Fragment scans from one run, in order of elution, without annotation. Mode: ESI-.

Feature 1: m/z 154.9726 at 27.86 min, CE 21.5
112.984[1.000]
60.986[0.260]
68.994[0.190]
58.990[0.107]
154.973[0.026]

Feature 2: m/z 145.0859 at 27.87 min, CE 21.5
115.919[1.000]
100.932[0.464]
101.059[0.204]
83.049[0.187]
145.086[0.142]
99.080[0.094]
116.919[0.081]
71.089[0.077]
71.092[0.056]
116.927[0.050]
101.933[0.040]
99.924[0.036]
71.085[0.029]
59.975[0.025]
71.081[0.023]

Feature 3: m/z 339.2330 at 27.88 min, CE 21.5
339.233[1.000]
163.111[0.038]

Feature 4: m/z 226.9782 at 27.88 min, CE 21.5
112.984[1.000]
68.994[0.083]
158.975[0.023]

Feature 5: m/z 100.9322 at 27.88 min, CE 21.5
100.932[1.000]
54.979[0.020]

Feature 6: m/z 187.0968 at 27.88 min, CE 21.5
187.097[1.000]
125.096[0.511]
159.893[0.510]
158.892[0.331]
143.898[0.303]
142.897[0.175]
99.925[0.063]
126.099[0.052]
115.919[0.048]
116.928[0.044]
57.974[0.042]
169.086[0.041]
59.012[0.027]
104.973[0.024]
129.054[0.024]
161.838[0.023]
175.939[0.022]
141.128[0.022]

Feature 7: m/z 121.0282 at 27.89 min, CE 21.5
121.028[1.000]
69.960[0.292]
69.957[0.053]
94.028[0.035]
96.025[0.034]
53.934[0.024]

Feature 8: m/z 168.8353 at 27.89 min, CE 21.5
168.835[1.000]
125.096[0.471]
97.064[0.064]
125.059[0.056]
134.864[0.037]
71.049[0.027]

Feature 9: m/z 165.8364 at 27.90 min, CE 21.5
165.836[1.000]
71.087[0.100]
149.008[0.072]
71.091[0.064]
134.006[0.056]
150.008[0.051]
57.974[0.038]

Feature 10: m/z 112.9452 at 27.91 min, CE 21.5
68.994[1.000]

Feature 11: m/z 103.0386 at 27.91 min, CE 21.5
57.033[1.000]
59.049[0.327]
103.039[0.223]
61.987[0.125]
92.053[0.078]

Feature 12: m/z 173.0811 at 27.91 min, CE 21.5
173.081[1.000]
111.080[0.576]
129.878[0.267]
70.909[0.162]
59.012[0.085]
127.112[0.077]
156.894[0.060]
112.984[0.060]
154.947[0.057]
129.091[0.053]
133.827[0.033]

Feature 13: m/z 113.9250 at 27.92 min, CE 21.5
68.994[1.000]
69.998[0.973]
113.925[0.279]
59.049[0.051]
57.033[0.042]
70.028[0.020]

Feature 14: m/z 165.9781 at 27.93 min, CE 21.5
165.978[1.000]
134.006[0.012]
57.974[0.008]

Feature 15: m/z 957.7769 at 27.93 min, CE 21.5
70.196[1.000]
353.346[0.153]
756.049[0.135]
69.322[0.122]
140.635[0.120]
145.498[0.109]
194.020[0.103]
88.661[0.100]

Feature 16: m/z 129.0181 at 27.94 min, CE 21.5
85.028[1.000]
129.018[0.631]
61.987[0.237]
79.906[0.221]

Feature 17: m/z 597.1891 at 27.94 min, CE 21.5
158.974[1.000]
115.920[0.441]
112.984[0.162]
100.932[0.128]
186.946[0.045]
484.423[0.042]

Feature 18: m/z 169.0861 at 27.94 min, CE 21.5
125.096[1.000]
169.086[0.472]
125.059[0.153]
134.864[0.146]
97.064[0.090]
53.007[0.085]
154.180[0.069]
71.049[0.064]

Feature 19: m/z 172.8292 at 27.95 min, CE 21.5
172.830[1.000]
111.080[0.319]
71.088[0.075]
59.012[0.070]
129.878[0.066]
71.091[0.046]
112.984[0.044]
128.880[0.030]
129.054[0.027]
154.946[0.027]
71.082[0.026]
78.953[0.024]
145.035[0.024]
156.894[0.024]
72.026[0.019]

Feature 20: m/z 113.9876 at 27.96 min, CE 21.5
68.994[1.000]
69.998[0.877]
113.988[0.154]
97.930[0.040]
57.033[0.035]
59.049[0.030]

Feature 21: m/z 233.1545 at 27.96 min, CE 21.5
233.153[1.000]
138.999[0.092]
188.942[0.056]
201.939[0.034]
112.984[0.028]
200.939[0.018]
144.950[0.013]
100.924[0.012]
200.864[0.012]
83.049[0.012]
187.936[0.010]
52.999[0.009]
53.050[0.008]

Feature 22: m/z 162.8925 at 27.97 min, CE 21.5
162.893[1.000]
118.992[0.066]
119.049[0.060]
135.008[0.018]
107.080[0.015]
50.929[0.015]

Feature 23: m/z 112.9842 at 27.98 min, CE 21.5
68.994[1.000]
112.984[0.107]

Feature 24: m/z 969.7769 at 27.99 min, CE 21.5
367.358[1.000]
611.048[0.326]
381.662[0.299]
193.776[0.255]

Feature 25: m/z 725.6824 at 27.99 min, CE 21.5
725.682[1.000]
80.634[0.057]
681.691[0.046]
70.416[0.021]
80.629[0.010]

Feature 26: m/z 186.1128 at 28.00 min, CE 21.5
186.113[1.000]
125.096[0.534]
158.892[0.402]
142.897[0.289]
141.904[0.073]
139.888[0.042]
127.888[0.042]
115.919[0.031]
57.974[0.031]
100.932[0.024]

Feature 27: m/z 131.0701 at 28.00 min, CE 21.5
69.882[1.000]
87.044[0.773]
131.070[0.744]
113.925[0.368]
99.924[0.277]
69.878[0.272]
85.064[0.226]
60.073[0.113]

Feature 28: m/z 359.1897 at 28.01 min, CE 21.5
71.088[1.000]
112.984[0.638]
71.092[0.600]
71.081[0.379]
297.048[0.333]
233.165[0.329]
91.020[0.317]
150.095[0.311]
309.821[0.291]

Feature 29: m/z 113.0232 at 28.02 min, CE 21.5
68.994[1.000]

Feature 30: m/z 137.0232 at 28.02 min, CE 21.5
93.033[1.000]
137.023[0.691]
108.020[0.185]
108.898[0.063]
51.922[0.056]

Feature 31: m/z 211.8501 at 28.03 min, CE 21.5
179.858[1.000]
180.858[0.505]
118.923[0.164]
211.849[0.161]
167.107[0.030]

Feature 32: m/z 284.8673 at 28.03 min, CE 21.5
252.877[1.000]
158.889[0.107]
112.984[0.053]
284.865[0.025]
164.058[0.021]

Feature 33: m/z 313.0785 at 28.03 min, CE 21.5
91.021[1.000]
75.007[0.868]
71.089[0.133]
71.084[0.129]
112.984[0.126]
71.092[0.081]
255.232[0.078]
297.047[0.072]
280.700[0.060]
275.198[0.055]
186.982[0.053]
50.915[0.049]

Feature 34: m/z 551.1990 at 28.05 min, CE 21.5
112.984[1.000]
68.994[0.111]
71.013[0.030]

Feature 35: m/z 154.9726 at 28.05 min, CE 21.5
112.984[1.000]
60.986[0.259]
68.994[0.184]
58.990[0.118]
101.037[0.025]
154.973[0.022]
111.044[0.022]

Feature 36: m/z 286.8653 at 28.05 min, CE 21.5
254.875[1.000]
112.984[0.156]
160.888[0.138]
129.086[0.034]
76.045[0.031]
69.984[0.030]

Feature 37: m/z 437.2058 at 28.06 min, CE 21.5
112.984[1.000]
71.089[0.095]
68.994[0.083]
71.093[0.068]
71.084[0.051]
177.104[0.033]
71.958[0.029]

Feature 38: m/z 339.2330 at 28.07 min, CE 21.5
339.233[1.000]
163.112[0.037]

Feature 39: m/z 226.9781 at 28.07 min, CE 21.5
112.984[1.000]
68.994[0.082]

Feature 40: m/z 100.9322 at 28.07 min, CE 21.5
100.932[1.000]
57.033[0.016]

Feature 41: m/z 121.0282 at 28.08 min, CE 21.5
121.028[1.000]
94.028[0.071]
107.895[0.032]

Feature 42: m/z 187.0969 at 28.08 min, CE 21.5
187.097[1.000]
125.096[0.513]
159.893[0.433]
158.892[0.338]
143.898[0.255]
142.897[0.195]
99.924[0.081]
115.919[0.053]
126.099[0.040]
59.012[0.036]
100.932[0.030]
142.943[0.027]
125.059[0.026]
57.974[0.026]
129.053[0.019]
132.133[0.018]

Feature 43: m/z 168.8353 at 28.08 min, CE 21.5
168.835[1.000]
125.096[0.444]
125.060[0.068]
71.048[0.040]
119.839[0.028]
76.109[0.027]

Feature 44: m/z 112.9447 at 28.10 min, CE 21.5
68.994[1.000]

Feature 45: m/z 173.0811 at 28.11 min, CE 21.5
173.081[1.000]
111.080[0.554]
129.878[0.247]
70.907[0.132]
59.012[0.123]
70.912[0.082]
112.984[0.079]
129.090[0.059]
127.112[0.054]
116.928[0.053]
78.953[0.050]
57.033[0.049]
100.966[0.048]
128.938[0.045]
112.084[0.041]
155.887[0.040]
76.957[0.039]
103.883[0.034]

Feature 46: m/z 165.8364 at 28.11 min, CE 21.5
165.836[1.000]
134.006[0.065]
150.009[0.060]
149.009[0.034]

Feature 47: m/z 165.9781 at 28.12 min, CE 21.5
165.978[1.000]
134.005[0.010]
150.008[0.008]
57.974[0.006]

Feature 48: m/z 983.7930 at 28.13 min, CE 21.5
380.763[1.000]
933.952[0.926]
304.214[0.882]
408.735[0.872]
220.055[0.865]
705.524[0.843]
127.978[0.803]
103.115[0.754]
122.929[0.722]

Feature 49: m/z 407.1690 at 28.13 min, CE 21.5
112.984[1.000]
70.566[0.149]
70.561[0.089]
68.994[0.073]
254.452[0.038]
214.314[0.037]
69.813[0.033]
56.422[0.031]

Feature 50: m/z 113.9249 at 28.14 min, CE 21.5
68.994[1.000]
69.998[0.941]
113.925[0.241]
59.049[0.049]
97.930[0.035]
57.033[0.026]

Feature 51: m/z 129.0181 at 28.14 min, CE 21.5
69.957[1.000]
69.961[0.798]
85.028[0.655]
129.018[0.412]
99.924[0.220]

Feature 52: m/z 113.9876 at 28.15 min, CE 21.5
68.994[1.000]
69.998[0.980]
113.988[0.186]
70.087[0.090]
70.083[0.065]
57.033[0.046]
59.049[0.043]
97.930[0.028]

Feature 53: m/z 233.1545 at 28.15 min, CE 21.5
233.153[1.000]
138.999[0.107]
188.942[0.068]
112.984[0.046]
200.938[0.039]
201.939[0.036]
176.940[0.019]
201.863[0.018]
200.864[0.017]
116.919[0.014]
158.892[0.014]
83.048[0.013]
159.891[0.012]
178.805[0.012]
100.924[0.010]

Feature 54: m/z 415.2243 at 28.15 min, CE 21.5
257.160[1.000]
380.027[0.974]
335.132[0.940]
252.108[0.910]
112.985[0.865]

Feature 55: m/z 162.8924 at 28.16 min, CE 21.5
162.893[1.000]
118.991[0.080]
119.049[0.052]
84.015[0.018]
62.979[0.015]
96.060[0.014]
54.926[0.013]

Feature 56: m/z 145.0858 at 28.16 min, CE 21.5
115.919[1.000]
100.932[0.392]
83.049[0.193]
101.059[0.174]
116.919[0.132]
145.086[0.129]
99.080[0.095]
116.927[0.049]
99.924[0.048]
101.932[0.027]
138.892[0.023]

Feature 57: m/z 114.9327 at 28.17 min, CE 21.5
114.933[1.000]
68.994[0.907]
99.924[0.500]
97.930[0.076]
71.012[0.072]

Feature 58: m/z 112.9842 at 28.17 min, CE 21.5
68.994[1.000]
112.984[0.092]

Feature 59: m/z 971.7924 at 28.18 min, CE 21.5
367.359[1.000]
433.366[0.436]
670.186[0.253]
871.617[0.235]
316.988[0.211]
312.907[0.209]

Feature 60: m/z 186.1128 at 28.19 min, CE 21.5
186.113[1.000]
125.096[0.617]
158.892[0.265]
142.897[0.209]
141.904[0.063]
57.974[0.040]
142.096[0.035]
99.924[0.034]
125.059[0.031]
139.888[0.031]
61.987[0.028]
148.073[0.025]

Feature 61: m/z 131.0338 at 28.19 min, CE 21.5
87.044[1.000]
131.034[0.477]
113.925[0.413]
85.064[0.346]
99.925[0.156]
119.901[0.117]
59.012[0.117]
57.908[0.108]

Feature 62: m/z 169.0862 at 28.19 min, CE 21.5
125.096[1.000]
169.086[0.721]
134.864[0.300]
125.059[0.176]
100.966[0.096]
132.866[0.094]
97.064[0.092]
67.924[0.070]
69.033[0.066]
89.928[0.061]

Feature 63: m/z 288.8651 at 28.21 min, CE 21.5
256.875[1.000]
69.960[0.158]
162.888[0.099]
112.984[0.027]

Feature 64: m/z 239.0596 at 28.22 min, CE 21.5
223.028[1.000]
68.887[0.718]
195.138[0.345]
68.891[0.302]
206.942[0.156]
112.984[0.060]
164.895[0.051]
223.006[0.047]
224.030[0.043]

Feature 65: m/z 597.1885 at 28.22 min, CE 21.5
158.974[1.000]
115.919[0.540]
100.932[0.190]
112.984[0.178]

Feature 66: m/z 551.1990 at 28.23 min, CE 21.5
112.984[1.000]
68.994[0.105]
70.095[0.039]

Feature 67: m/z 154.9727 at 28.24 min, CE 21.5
112.984[1.000]
60.986[0.247]
68.994[0.181]
58.990[0.114]
154.973[0.028]

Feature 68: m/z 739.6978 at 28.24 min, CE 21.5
739.698[1.000]
82.191[0.057]
695.709[0.039]
70.753[0.020]
82.186[0.010]

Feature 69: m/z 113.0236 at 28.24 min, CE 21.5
68.994[1.000]

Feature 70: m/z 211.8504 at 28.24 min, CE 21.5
179.858[1.000]
180.858[0.461]
211.849[0.147]
118.923[0.089]
167.107[0.022]

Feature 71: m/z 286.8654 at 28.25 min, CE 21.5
254.875[1.000]
112.984[0.161]
160.888[0.111]
255.878[0.042]
196.233[0.033]
216.884[0.031]

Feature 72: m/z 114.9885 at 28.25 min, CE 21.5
68.994[1.000]
99.924[0.769]
97.930[0.160]
114.989[0.093]

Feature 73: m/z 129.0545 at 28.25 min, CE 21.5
71.087[1.000]
85.028[0.941]
71.091[0.805]
61.987[0.403]
71.094[0.373]
129.055[0.365]
126.872[0.323]
89.123[0.297]
71.080[0.277]
65.883[0.259]

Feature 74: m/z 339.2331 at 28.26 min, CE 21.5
339.233[1.000]
163.111[0.040]

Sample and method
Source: Solanum lycopersicum
Instrument: Thermo Q Exactive Plus Orbitrap
Study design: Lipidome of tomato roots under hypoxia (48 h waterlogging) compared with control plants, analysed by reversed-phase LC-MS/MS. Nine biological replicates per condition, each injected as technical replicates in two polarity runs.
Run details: extract: isopropanol/chloroform/methanol lipid extraction; strain: Moneymaker; treatment: hypoxia (48 h waterlogging); material: roots; method: C30 reversed phase, negative mode
Title: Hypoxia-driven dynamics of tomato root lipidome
